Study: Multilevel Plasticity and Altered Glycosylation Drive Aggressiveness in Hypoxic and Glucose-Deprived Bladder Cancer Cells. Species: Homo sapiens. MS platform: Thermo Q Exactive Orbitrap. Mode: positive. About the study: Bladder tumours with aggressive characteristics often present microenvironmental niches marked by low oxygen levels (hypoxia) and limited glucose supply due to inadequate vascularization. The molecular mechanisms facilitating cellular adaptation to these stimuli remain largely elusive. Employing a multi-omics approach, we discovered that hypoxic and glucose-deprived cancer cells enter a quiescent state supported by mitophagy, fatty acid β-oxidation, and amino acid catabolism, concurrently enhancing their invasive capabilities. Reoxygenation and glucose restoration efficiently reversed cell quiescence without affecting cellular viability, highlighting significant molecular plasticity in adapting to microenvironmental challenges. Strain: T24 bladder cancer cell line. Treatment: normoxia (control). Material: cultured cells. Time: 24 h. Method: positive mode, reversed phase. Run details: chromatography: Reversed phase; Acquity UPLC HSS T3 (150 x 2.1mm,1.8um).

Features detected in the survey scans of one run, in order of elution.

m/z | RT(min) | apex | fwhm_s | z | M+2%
134.097 | 4.18 | 6.2e4 | 18 | - | -
126.005 | 4.18 | 5.9e4 | 11 | - | -
123.092 | 4.18 | 5.1e4 | 29 | - | -
154.984 | 4.20 | 1.2e5 | 19 | - | -
156.010 | 4.20 | 1.0e5 | 256 | - | -
246.221 | 4.20 | 8.0e4 | 6 | - | -
192.976 | 4.20 | 7.0e4 | 11 | - | -
182.977 | 4.20 | 6.3e4 | 23 | - | -
110.016 | 4.20 | 6.3e4 | 13 | - | -
154.123 | 4.20 | 5.6e4 | 5 | - | -
281.953 | 4.22 | 1.0e5 | 182 | - | -
379.295 | 4.22 | 9.5e4 | 6 | - | -
179.072 | 4.22 | 7.6e4 | 18 | - | -
537.165 | 4.22 | 7.1e4 | 25 | - | -
74.033 | 4.22 | 5.8e4 | 10 | - | -
183.985 | 4.24 | 1.4e5 | 261 | - | -
154.984 | 4.24 | 1.1e5 | 41 | - | -
109.076 | 4.24 | 6.7e4 | 9 | - | -
132.077 | 4.24 | 5.1e4 | 9 | - | -
193.122 | 4.24 | 4.9e4 | 9 | - | -
136.016 | 4.26 | 1.6e5 | 83 | - | -
113.960 | 4.26 | 1.3e5 | 58 | - | -
309.948 | 4.26 | 6.6e4 | 36 | - | -
163.491 | 4.26 | 6.1e4 | 15 | - | -
145.985 | 4.26 | 4.9e4 | 15 | - | -
141.051 | 4.28 | 1.2e5 | 387 | - | -
186.222 | 4.28 | 9.0e4 | 10 | - | -
528.498 | 4.28 | 6.5e4 | 28 | - | -
109.011 | 4.28 | 5.8e4 | 20 | - | -
140.115 | 4.28 | 5.3e4 | 8 | - | -
392.287 | 4.28 | 4.9e4 | 13 | - | -
113.997 | 4.31 | 1.4e5 | 17 | - | -
155.043 | 4.31 | 1.1e5 | 17 | - | -
401.874 | 4.31 | 6.7e4 | 34 | - | -
166.022 | 4.31 | 5.3e4 | 5 | - | -
610.183 | 4.31 | 5.3e4 | 10 | - | -
133.101 | 4.33 | 3.1e5 | 51 | - | -
151.112 | 4.33 | 2.9e5 | 104 | - | -
191.104 | 4.33 | 1.2e5 | 18 | - | -
115.968 | 4.33 | 7.1e4 | 10 | - | -
93.070 | 4.33 | 6.6e4 | 28 | - | -
170.154 | 4.33 | 5.7e4 | 11 | - | -
261.887 | 4.33 | 5.6e4 | 17 | - | -
85.085 | 4.35 | 3.2e5 | 470 | - | -
168.025 | 4.35 | 1.3e5 | 347 | - | -
127.982 | 4.35 | 7.9e4 | 176 | - | -
195.174 | 4.35 | 6.8e4 | 74 | - | -
138.063 | 4.35 | 5.8e4 | 8 | - | -
182.993 | 4.35 | 5.0e4 | 6 | - | -
113.970 | 4.37 | 1.1e5 | 12 | - | -
177.091 | 4.37 | 7.2e4 | 25 | - | -
155.001 | 4.37 | 6.3e4 | 20 | - | -
206.190 | 4.37 | 5.7e4 | 13 | - | -
281.094 | 4.37 | 5.2e4 | 11 | - | -
183.138 | 4.37 | 4.7e4 | 5 | - | -
339.136 | 4.39 | 3.0e5 | 6 | - | -
129.979 | 4.39 | 2.7e5 | 378 | - | -
90.009 | 4.39 | 2.5e5 | 13 | - | -
266.172 | 4.39 | 2.3e5 | 6 | - | -
182.599 | 4.39 | 2.0e5 | 6 | - | -
198.185 | 4.39 | 1.8e5 | 6 | - | -
323.164 | 4.39 | 1.7e5 | 8 | - | -
82.066 | 4.39 | 1.7e5 | 397 | - | -
255.938 | 4.39 | 1.7e5 | 204 | - | -
208.169 | 4.39 | 1.3e5 | 6 | - | -
298.110 | 4.39 | 1.1e5 | 5 | - | -
181.159 | 4.39 | 9.6e4 | 23 | - | -
163.148 | 4.39 | 9.3e4 | 8 | - | -
143.045 | 4.39 | 6.8e4 | 15 | - | -
126.956 | 4.39 | 5.9e4 | 18 | - | -
164.126 | 4.39 | 5.3e4 | 18 | - | -
162.086 | 4.41 | 1.7e5 | 6 | - | -
258.897 | 4.41 | 9.2e4 | 199 | - | -
115.958 | 4.41 | 7.7e4 | 140 | - | -
149.030 | 4.41 | 4.9e4 | 10 | - | -
167.982 | 4.43 | 7.6e4 | 203 | - | -
91.055 | 4.43 | 5.5e4 | 17 | - | -
240.048 | 4.43 | 5.5e4 | 9 | - | -
103.017 | 4.43 | 5.2e4 | 10 | - | -
268.063 | 4.45 | 1.3e5 | 6 | - | -
156.138 | 4.45 | 7.2e4 | 57 | - | -
252.091 | 4.45 | 7.0e4 | 5 | - | -
71.953 | 4.45 | 5.9e4 | 39 | - | -
110.016 | 4.45 | 5.6e4 | 8 | - | -
219.113 | 4.45 | 5.5e4 | 27 | - | -
223.988 | 4.48 | 1.1e5 | 339 | - | -
162.099 | 4.48 | 5.4e4 | 15 | - | -
168.124 | 4.48 | 5.3e4 | 8 | - | -
205.614 | 4.50 | 1.1e5 | 6 | - | -
149.132 | 4.50 | 1.0e5 | 205 | - | -
199.029 | 4.50 | 7.9e4 | 88 | - | -
348.274 | 4.50 | 7.4e4 | 6 | - | -
109.524 | 4.50 | 5.5e4 | 9 | - | -
136.017 | 4.52 | 1.4e5 | 19 | - | -
213.149 | 4.52 | 1.1e5 | 10 | - | -
445.120 | 4.52 | 5.5e4 | 10 | - | -
195.138 | 4.54 | 2.8e5 | 10 | - | -
327.918 | 4.54 | 2.5e5 | 155 | - | -
92.523 | 4.54 | 1.3e5 | 326 | - | -
192.175 | 4.54 | 1.0e5 | 10 | - | -
